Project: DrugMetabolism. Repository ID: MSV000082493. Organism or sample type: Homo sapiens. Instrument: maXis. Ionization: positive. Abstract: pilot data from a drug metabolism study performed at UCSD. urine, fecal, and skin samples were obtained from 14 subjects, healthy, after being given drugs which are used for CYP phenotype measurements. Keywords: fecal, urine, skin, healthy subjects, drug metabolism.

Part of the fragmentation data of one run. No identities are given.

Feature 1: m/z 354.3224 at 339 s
Peak m/z  intensity
354.3184  470
349.3275  47
333.3015  56
333.1865  32
332.3023  269
331.3038  1000
329.2886  34
319.0587  36
314.2961  50
313.2918  187
309.1818  32
295.2794  91
285.2644  32
209.0855  40
158.9642  29
157.9368  28
149.1020  45
145.1033  72
143.0897  32
135.0736  31
131.0866  31
129.0718  40
128.1001  28
125.0214  33
121.0676  41
114.0823  30
113.0747  32
111.1117  45
101.0419  35
99.0618   29
97.1007   46
97.0458   29
95.0148   38
93.0302   32
78.0111   47
77.0048   122

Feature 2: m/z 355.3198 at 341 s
Peak m/z  intensity
353.2359  44
333.3147  57
332.3040  120
331.9075  62
331.3029  1000
321.3171  50
314.2955  149
313.2892  289
311.2751  57
310.3095  57
302.2885  44
230.1410  68
161.0930  59
147.0843  103
143.0881  164
135.0860  79
131.0850  44
129.0714  118
127.0939  92
125.1344  77
121.0654  51
118.0732  57
117.0714  59
113.0742  142
111.0610  116
101.0380  51
99.1180   62
99.0602   204
97.0956   77
97.0469   51
93.0381   62
80.0248   70
79.0211   55
78.0121   61
77.0064   177
75.0241   48

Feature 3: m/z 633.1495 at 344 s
Peak m/z  intensity
633.1503  1000
631.1301  36
629.5659  19
573.5907  19
563.9676  26
547.8155  16
547.3371  16
541.4637  17
433.1721  15
417.2452  19
409.1777  19
405.2159  19
395.2966  15
378.8329  19
377.1435  18
374.1037  22
373.0990  80
372.0995  23
358.0597  18
357.0681  68
354.9333  16
353.2292  19
350.4096  15
349.0625  18
343.2200  19
337.1727  21
335.2188  21
321.1680  15
302.0598  18
300.0565  42
294.1401  22
270.9879  23
223.0621  45
175.0291  17
165.0188  19
149.0402  26

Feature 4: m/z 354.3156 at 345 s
Peak m/z  intensity
349.3148  83
336.2984  41
333.2993  93
332.3015  228
331.3007  1000
314.2949  115
313.2896  265
285.0179  56
276.8449  56
272.8771  57
266.9995  47
261.2318  46
258.8565  126
249.2645  46
245.2233  56
219.0607  59
198.1455  49
163.0692  54
161.0964  136
159.1222  49
147.0833  44
145.1022  49
131.0914  154
127.0954  59
121.0649  72
117.0715  67
114.0912  41
113.0769  134
112.1040  70
111.0646  70
101.0405  106
99.1182   62
99.0615   129
89.0407   39
77.0043   46
75.0256   106

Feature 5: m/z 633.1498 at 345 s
Peak m/z  intensity
633.1519  1000
631.4905  13
631.3365  10
609.5321  9
603.3589  9
575.4377  10
549.3030  8
456.7302  10
448.1049  9
447.1248  18
446.1096  9
429.0833  12
375.1100  8
374.1072  13
373.0948  53
372.1054  26
371.1049  47
361.9077  8
361.0227  14
360.2949  10
358.0659  23
357.0674  15
356.0741  23
355.0679  18
341.0170  8
339.2386  9
304.0110  10
301.0616  22
299.0711  11
286.9957  12
281.0408  8
238.3015  10
225.0614  18
223.0609  27
208.0359  10
104.0513  9

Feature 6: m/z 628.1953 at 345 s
Peak m/z  intensity
544.1332  59
446.1187  184
445.1233  227
431.0932  55
430.9515  53
430.0941  98
430.0270  52
429.0855  257
393.1918  93
375.0848  55
374.1002  103
373.0980  351
372.1019  361
372.0695  68
371.1012  1000
360.0246  82
359.0716  122
359.0258  99
357.0666  481
356.0662  428
355.0661  895
343.1010  59
343.0179  76
342.0219  105
300.0640  112
299.0729  164
297.0834  250
285.0081  269
281.0481  182
268.9869  86
267.9993  56
266.9984  194
225.0433  76
224.0600  182
223.0614  517
207.0249  78

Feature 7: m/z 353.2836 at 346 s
Peak m/z  intensity
353.2799  1000
351.2493  99
351.1705  59
349.3274  82
332.3060  128
331.9113  48
331.3025  267
322.3050  42
313.2961  174
311.2704  44
297.1466  68
295.2740  53
293.1474  53
261.1454  46
235.0937  51
212.1696  31
200.1910  51
185.0947  64
180.8721  44
169.1971  68
163.0667  59
152.0699  55
151.0725  71
147.0837  81
145.1026  62
131.0902  62
129.0739  92
125.1274  73
93.0356   112

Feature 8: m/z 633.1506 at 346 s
Peak m/z  intensity
633.1506  1000
631.4581  108
631.4142  59
631.2377  47
630.2657  50
603.3701  44
591.1090  47
573.0536  56
475.2309  47
473.1993  56
469.3555  44
465.2265  70
448.1222  53
373.0913  75
371.1034  68
355.1657  46
355.0710  191
354.2825  50
353.2838  145
346.0186  80
344.1013  78
343.0930  172
333.1010  50
332.1046  136
331.2845  46
331.1112  120
329.2387  185
300.0665  52
281.0454  44
250.1741  93
227.0398  43
225.0582  43
224.0649  96
182.8818  43
167.0563  62
159.0168  41

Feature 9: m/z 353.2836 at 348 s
Peak m/z  intensity
351.2144  141
332.3065  545
331.3069  1000
313.2899  532
285.2641  109
276.2387  167
230.1419  115
211.0903  205
147.0833  154
129.0714  237
125.1306  212
77.0054   186

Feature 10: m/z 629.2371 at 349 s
Peak m/z  intensity
629.2369  460
627.2931  103
626.3364  67
595.4130  100
593.3997  67
591.4009  81
585.4800  86
543.1609  75
519.4016  95
516.2385  78
516.1833  95
461.0062  89
445.1165  81
426.8749  72
426.8182  106
425.7348  81
389.1666  81
374.0988  95
373.1104  170
372.1151  97
356.0655  150
355.0458  109
351.1782  72
343.1078  228
339.1873  67
335.1779  81
332.0963  167
331.1076  1000
299.1064  84
299.0562  131
271.0797  84
242.8442  89
237.1072  100
224.0567  86
223.0624  89
121.0118  95

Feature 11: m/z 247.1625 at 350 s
Peak m/z  intensity
233.8907  37
231.8865  57
230.1593  55
212.1355  60
206.1383  55
203.1333  65
189.1138  62
185.1274  51
165.1091  103
165.0885  59
149.0914  45
148.0880  34
147.9638  68
125.0924  108
124.0861  1000
80.9473   63

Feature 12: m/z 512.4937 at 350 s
Peak m/z  intensity
510.3059  380
509.4032  157
509.1497  190
493.2135  190
477.4244  140
476.2973  215
472.2201  215
467.9139  173
457.4187  314
456.2956  231
428.9684  215
373.1453  215
368.2702  355
367.9246  182
342.7858  256
337.2498  281
309.1632  190
299.1127  207
283.2633  851
274.2682  273
262.8553  363
256.2667  1000
216.9473  149
189.0746  330
80.9487   521

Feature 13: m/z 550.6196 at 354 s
Peak m/z  intensity
548.0542  907
547.3765  535
547.2435  535
526.2000  558
517.3828  767
515.4345  581
511.3008  674
499.4566  419
493.1768  419
449.2848  488
437.3211  721
431.2295  395
419.1879  744
411.1719  1000
393.2880  651
393.1239  698
391.8042  628
379.1426  372
331.1816  488
321.2285  605
302.8028  581
297.3310  721
286.8589  674
281.9859  558
280.8728  419
258.8170  535
256.8287  442
237.1450  488
223.0574  651
209.0441  395
199.1463  395
141.9851  558

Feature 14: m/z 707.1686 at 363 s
Peak m/z  intensity
707.1692  1000
703.4575  13
699.3348  11
692.7773  13
692.3377  13
647.5706  13
644.9985  13
625.3111  13
558.8003  12
480.1657  13
471.6581  13
465.7426  11
447.1160  14
432.0876  11
431.0935  40
430.0822  15
373.0938  17
371.0986  17
357.0751  13
356.0698  16
355.0768  21
342.9943  12
342.0190  13
308.9338  14
299.1718  16
284.7975  13
268.7890  11
226.0450  12
225.0408  10
223.0623  14
189.0190  14
153.1613  12
138.9087  10
136.0495  12
118.0933  15
80.9484   11

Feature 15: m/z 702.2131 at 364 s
Peak m/z  intensity
699.9601  241
663.4420  129
535.2133  108
449.0997  112
447.1240  161
447.0923  143
446.1211  287
445.1267  357
445.0807  150
430.0936  178
429.0905  416
417.0627  112
415.2326  126
375.0747  119
373.0774  189
372.1117  416
371.0964  955
363.9687  136
362.0213  122
361.0155  182
359.0268  343
356.0676  252
355.0694  1000
342.0019  119
299.0841  206
299.0543  304
298.0845  136
297.0817  217
281.0521  192
281.0271  119
266.9992  168
224.0639  168
223.0638  112
208.0346  129
147.0679  140
80.9477   168

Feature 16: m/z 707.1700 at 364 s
Peak m/z  intensity
707.1700  1000
705.5477  8
669.4921  7
647.9103  7
627.9953  7
620.7507  7
581.3199  8
502.9507  8
468.0717  7
461.2595  7
449.1176  10
447.1161  12
445.1156  9
434.0873  8
431.0837  27
410.8353  7
373.1065  44
373.0151  7
372.1056  23
371.1002  15
361.0267  8
360.0238  9
359.0260  12
358.0612  15
357.0707  28
355.0692  10
343.0171  11
301.0642  8
299.0679  27
298.0751  8
267.0105  9
223.0683  27
213.1598  8
188.9828  8
162.0491  7
137.0065  7

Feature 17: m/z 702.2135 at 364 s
Peak m/z  intensity
699.4622  106
663.4540  217
629.7044  102
559.5242  195
447.1161  206
446.1332  126
445.1219  258
431.0771  171
430.0915  111
429.0818  531
426.9896  113
416.0347  121
374.1002  191
373.0963  260
372.1000  425
371.0974  1000
360.0341  158
359.0325  189
358.0659  143
357.0600  321
356.0677  360
355.0685  577
341.0194  302
300.0598  163
299.0599  325
297.0798  362
285.0082  176
281.0506  210
266.9962  208
226.0421  128
225.0427  106
223.0659  210
207.0284  150
196.8754  106
167.0535  100
149.0455  180

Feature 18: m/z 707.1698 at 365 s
Peak m/z  intensity
707.1650  1000
705.5779  15
704.8027  14
691.6562  17
668.9986  19
645.4020  21
579.5470  17
560.5147  22
523.0385  15
498.6670  19
475.1459  21
449.1086  16
447.1344  17
447.0007  16
446.1327  16
445.1243  17
433.0800  20
421.7688  18
418.7347  21
392.7147  19
372.1037  27
371.0945  39
356.0780  27
355.0761  20
342.1362  16
317.9306  28
299.0679  40
287.0004  21
227.0377  15
225.0519  20
224.9296  14
224.0721  29
223.0646  26
193.1558  21
172.0879  23
82.9397   18

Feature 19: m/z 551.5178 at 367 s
Peak m/z  intensity
551.5156  1000
549.4818  289
548.3785  227
535.5173  216
513.3367  330
507.7016  165
493.0592  361
482.7899  227
470.2720  351
467.9738  186
460.9070  216
445.6998  402
416.7453  258
384.0568  258
359.8831  289
315.1923  237
313.2795  206
302.8231  165
300.8025  247
299.3019  247
296.2551  474
285.8131  237
282.2812  794
245.8522  351
225.0331  320
224.0311  330
214.0651  309
188.9640  402
118.0451  443
80.9477   216

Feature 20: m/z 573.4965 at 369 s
Peak m/z  intensity
573.4972  1000
571.4548  61
571.3857  58
532.9684  87
530.0762  95
468.1366  98
459.3027  61
444.7105  55
435.1604  98
433.0059  81
431.0033  61
429.7224  72
408.8207  49
392.8390  81
329.7678  61
320.9749  69
320.8580  98
291.1939  64
288.8549  98
286.1521  69
284.8112  64
256.8127  127
225.2099  95
208.8862  104
179.0761  84
107.9647  101
80.9469   69

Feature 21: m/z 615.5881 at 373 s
Peak m/z  intensity
613.3198  627
613.2539  298
612.2769  266
595.5015  223
579.1581  223
578.9897  351
563.6962  213
561.5024  298
560.5109  404
559.5108  1000
536.9504  245
505.3787  298
503.1700  234
458.2354  234
455.3181  394
453.7445  213
435.7700  309
388.0480  223
373.1061  298
365.1780  255
363.7841  319
350.8976  234
333.0624  255
323.0575  223
286.8338  309
266.0050  298
259.1406  287
233.9044  202
229.9164  192
223.0981  479
216.9249  287
213.0271  617
206.0580  192
198.8751  458
187.0361  500
80.9467   192

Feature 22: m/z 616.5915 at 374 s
Peak m/z  intensity
616.5843  1000
614.5197  115
614.4020  165
560.5259  340
559.5031  126
558.0141  176
540.0063  264
535.0505  115
497.3914  198
489.9583  132
477.9865  280
455.9875  192
441.2898  154
418.8251  253
408.9326  132
392.7647  203
388.7917  176
354.9461  137
353.9547  115
349.9532  214
341.7331  467
329.9631  170
313.9225  247
292.9212  148
286.9914  187
284.8068  159
271.1228  225
269.9179  170
249.9246  110
248.9134  148
223.8864  302
208.8902  137
192.8962  126
186.9658  187
123.0315  198
82.0250   121

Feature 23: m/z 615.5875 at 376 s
Peak m/z  intensity
615.5850  1000
612.4357  213
577.3056  66
577.0041  69
559.5087  133
559.4672  86
499.4454  80
483.0333  66
469.3601  69
451.0075  88
444.8966  88
438.9688  91
433.1528  72
413.9520  94
413.2771  113
407.8968  72
402.7271  180
387.8777  77
380.8838  105
375.7477  72
356.0701  94
338.8777  102
331.1514  97
301.2139  91
290.9219  66
279.9117  83
263.1249  97
244.8424  124
223.0740  77
221.0059  77
198.0799  99
196.8667  127
195.1128  77
184.8904  105
177.1599  86
169.0477  97

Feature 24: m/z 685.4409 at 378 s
Peak m/z  intensity
685.4415  1000
683.4240  74
650.5048  77
642.9434  50
639.9773  74
620.5339  57
617.5284  61
615.0525  53
601.0358  79
600.7988  57
571.4162  55
560.5290  63
515.0657  68
493.3520  53
487.7410  74
482.8532  63
480.9643  72
477.3129  68
476.4557  50
463.7594  96
399.0297  85
388.1427  59
351.7473  63
342.7807  70
341.2614  55
311.1535  72
310.8526  55
300.8002  63
300.0053  59
296.1017  57
278.8069  74
260.8249  48
256.8196  160
251.2547  66
223.9247  72
173.0784  81

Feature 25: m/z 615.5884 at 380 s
Peak m/z  intensity
615.5821  1000
613.6830  61
613.5032  58
613.3859  42
582.2402  42
577.0003  47
559.5370  31
559.4280  47
554.9604  37
553.1273  65
540.0158  72
511.7178  61
509.6960  56
450.7455  56
446.8403  44
440.2135  30
438.7737  44
438.2042  40
426.2282  73
415.2369  56
407.8516  33
381.2852  51
373.9572  45
357.1444  30
347.7978  47
334.9330  59
327.3140  44
283.9163  59
282.7917  33
276.7999  30
269.8576  52
261.0677  38
254.8195  38
198.8744  63
115.9597  72
90.9763   96

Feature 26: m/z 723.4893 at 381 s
Peak m/z  intensity
687.4391  72
686.4370  390
685.4384  1000
685.3433  42
682.6802  42
666.4648  49
665.4702  49
664.4601  78
664.4120  39
663.4493  319
629.2729  54
610.4224  44
608.4029  48
607.3893  127
552.3268  116
551.3278  57
501.7399  36
498.3895  42
495.2679  206
493.3810  39
463.2011  35
439.2029  39
431.3471  44
413.1449  36
396.1798  35
396.0196  40
386.0449  38
384.2284  36
383.1392  73
365.9521  38
361.0022  35
322.1702  48
317.0638  38
316.7715  36
206.8927  36
107.9672  46

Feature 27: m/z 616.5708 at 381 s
Peak m/z  intensity
614.5068  672
613.5139  545
580.5582  509
559.4941  527
539.9994  1000
498.6853  618
477.9900  491
477.6572  436
475.9995  1000
455.9795  564
445.7574  691
433.3831  636
415.9569  509
400.2071  618
393.9716  655
353.9515  454
352.0431  582
351.9592  473
342.7732  436
333.9512  473
332.7505  727
331.9532  709
293.1831  837
291.9297  582
289.9944  527
288.9793  618
285.9601  672
279.9453  600
269.9382  582
254.8203  418
244.9252  600
239.1046  436
235.9049  509
166.8893  509
133.0836  618
123.0400  582

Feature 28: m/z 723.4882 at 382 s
Peak m/z  intensity
687.4418  81
686.4405  325
685.4394  1000
683.1762  22
681.0899  22
670.4071  23
665.4551  53
664.4936  31
664.4582  40
663.4546  230
608.3928  44
607.3922  118
551.3266  111
495.2651  113
495.1461  23
439.2140  50
327.0824  37
323.0246  28
215.0488  21
109.1043  23
82.9448   20

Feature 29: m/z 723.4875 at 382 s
Peak m/z  intensity
687.4509  28
686.4365  255
685.4378  1000
665.4670  22
664.4567  108
663.4579  255
608.3944  54
607.3853  111
552.3210  38
551.3286  27
439.2115  36

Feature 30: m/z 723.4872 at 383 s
Peak m/z  intensity
721.6117  24
721.5156  36
703.4372  22
687.4376  49
686.4429  242
685.4371  1000
665.4585  78
664.4586  115
663.4561  290
663.4029  25
608.3998  48
607.3921  114
552.3326  60
551.3279  90
496.2728  20
495.2638  114
439.1957  39

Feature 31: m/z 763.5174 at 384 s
Peak m/z  intensity
760.5603  80
719.3938  65
678.5815  78
664.3776  73
664.2994  68
648.5546  75
620.5483  68
602.4972  83
595.1063  68
591.6364  85
589.2679  83
586.4081  58
569.6271  85
550.7659  65
547.9956  83
547.2341  60
476.9952  55
442.8426  60
437.7766  70
427.7451  83
425.8788  95
403.7297  83
372.1546  63
359.8661  75
355.8758  65
354.2665  65
338.9420  80
326.7377  58
307.8124  80
254.8252  55
241.0600  103
217.0464  90
206.8956  100
102.0579  73
101.0712  1000
98.0991   58

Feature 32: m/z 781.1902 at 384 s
Peak m/z  intensity
781.1886  1000
779.1157  67
736.9297  72
730.6369  72
682.2842  74
663.4460  86
623.0435  72
607.4016  67
527.6299  60
520.1111  67
474.2473  65
457.8987  70
448.7366  72
447.1368  74
436.7035  58
431.1253  74
431.0935  70
406.4098  70
399.1157  63
394.9912  63
375.0991  107
371.1019  170
367.2595  77
360.0356  135
307.8204  60
300.0665  60
293.1075  84
285.0340  79
282.0612  58
247.0473  77
240.1129  65
207.0244  65
190.8979  74
124.0833  74
119.1247  63
118.1282  126

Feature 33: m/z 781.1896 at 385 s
Peak m/z  intensity
781.1876  1000
778.5477  20
745.2030  21
743.1840  20
661.5545  23
641.5914  23
607.3851  48
495.2624  20
447.1101  32
447.0686  38
446.1212  26
445.1396  24
431.0938  42
430.0835  26
373.1079  32
372.1009  28
371.1024  78
359.0321  25
357.0638  54
356.0677  39
355.0672  66
300.0521  26
299.0605  37
297.0787  39
286.9943  25
285.0106  51
284.0465  21
282.0448  29
225.0587  27
223.0584  27
207.0429  23
180.9776  23
151.0558  22
149.0488  26
123.0879  20
116.0769  20

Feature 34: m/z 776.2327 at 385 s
Peak m/z  intensity
776.2239  104
741.1902  92
594.1747  120
533.3697  80
506.1127  80
505.1009  75
504.1143  89
503.1215  202
447.1133  106
446.1152  193
445.1194  548
432.0783  165
430.0860  254
429.0858  440
418.0229  78
373.0953  87
372.0984  141
371.1019  638
359.0257  301
358.0699  348
357.0757  219
356.0682  266
355.0672  1000
341.0193  219
325.1534  75
299.0641  421
297.0848  275
285.0081  136
282.0562  80
281.8466  75
223.0628  346
176.0065  92
149.0436  146
117.9594  78
114.0629  78
111.0671  127

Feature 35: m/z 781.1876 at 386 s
Peak m/z  intensity
781.1870  1000
767.7043  11
734.1873  13
717.4240  13
686.4223  12
549.7688  13
506.1233  15
504.1035  36
448.1198  14
447.1201  53
446.1231  30
431.0926  35
429.0863  53
417.0340  12
373.0933  36
372.1092  48
371.1003  117
360.0306  19
359.0298  11
357.0661  24
356.0659  31
355.0665  93
342.0197  20
341.0158  28
302.0628  13
300.0754  18
299.0588  24
297.0781  22
285.0109  19
283.0439  15
282.0604  16
281.0469  16
226.0546  11
223.0658  34
218.0789  13
167.0557  11

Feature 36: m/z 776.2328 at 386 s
Peak m/z  intensity
776.2299  162
755.2200  76
743.1936  70
519.1431  146
504.1146  201
503.1160  153
447.1159  76
446.1418  90
445.1232  556
430.0921  295
429.0868  297
415.0408  119
373.0885  209
372.0997  261
371.1004  1000
360.0301  130
359.0276  198
357.0670  225
356.0658  306
355.0688  768
341.0128  149
300.0616  180
299.0632  232
297.0848  349
286.0123  120
285.0039  124
281.0476  282
273.1916  110
266.9992  92
254.9698  76
239.0948  110
223.0629  363
193.9751  70
149.0444  79
116.1079  90
112.0872  70

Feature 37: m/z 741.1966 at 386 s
Peak m/z  intensity
685.4361  130
512.2860  82
505.1017  309
504.0918  84
503.1165  271
475.0117  84
446.1193  84
429.0823  82
415.0388  213
362.0479  101
361.0338  139
359.0266  98
358.9944  91
355.0668  221
342.7767  94
341.0211  472
326.9661  122
304.0242  94
301.0574  247
299.0610  1000
296.0926  91
286.0472  103
281.0493  362
257.9997  77
239.0705  82
237.1506  89
226.0423  106
225.0444  120
223.0603  101
208.8854  82
165.0864  137
149.0433  257
147.0634  125
107.9660  89
80.9474   94
80.0470   98

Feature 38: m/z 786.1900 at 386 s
Peak m/z  intensity
784.2628  80
784.1891  575
784.0775  34
783.5193  27
783.2972  43
783.1852  1000
783.0861  46
782.6022  29
782.1885  634
703.6622  30
664.4681  28
663.4524  49
639.6907  26
630.6831  27
621.4993  27
615.5259  26
608.3997  29
607.3890  48
562.1348  27
508.7334  36
478.7460  41
446.7491  27
385.2855  30
361.7471  28
339.8656  28
337.1621  33
317.7744  32
284.0424  30
283.8981  30
260.8122  29
191.9039  45
184.0683  27
165.9243  27
125.0675  29
124.0860  105
80.9448   34

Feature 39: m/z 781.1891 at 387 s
Peak m/z  intensity
781.1899  1000
777.5314  19
553.3233  19
537.2834  18
522.1445  21
521.1356  16
506.1013  33
504.1220  20
446.1236  25
445.1198  31
434.8199  22
432.0895  33
431.0853  21
429.0904  27
386.6935  31
383.7606  20
373.0997  40
372.0943  23
371.1029  50
361.0231  23
357.0738  26
356.0583  17
355.0726  48
300.0774  18
299.0685  27
285.0083  30
282.0524  20
260.9259  16
225.0601  21
223.0595  30
157.0094  16
147.0609  18
127.0761  23
124.0871  30
116.0995  18
115.0880  21

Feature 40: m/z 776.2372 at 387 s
Peak m/z  intensity
759.3008  163
740.9450  132
671.6454  160
634.1426  121
596.2682  160
503.0949  210
501.2503  128
447.1182  191
445.1203  292
431.2231  117
429.0895  191
421.1814  148
390.1310  210
373.0942  377
372.0965  280
371.1042  1000
359.0263  420
356.0683  420
355.0667  911
319.9608  128
309.1446  152
300.0912  132
299.0611  202
297.0800  237
285.0132  288
282.0508  272
281.0517  300
225.0348  234
224.0787  140
223.0656  331
202.2145  125
198.8536  121
167.0556  152
115.0836  132
113.0685  163
111.0742  125
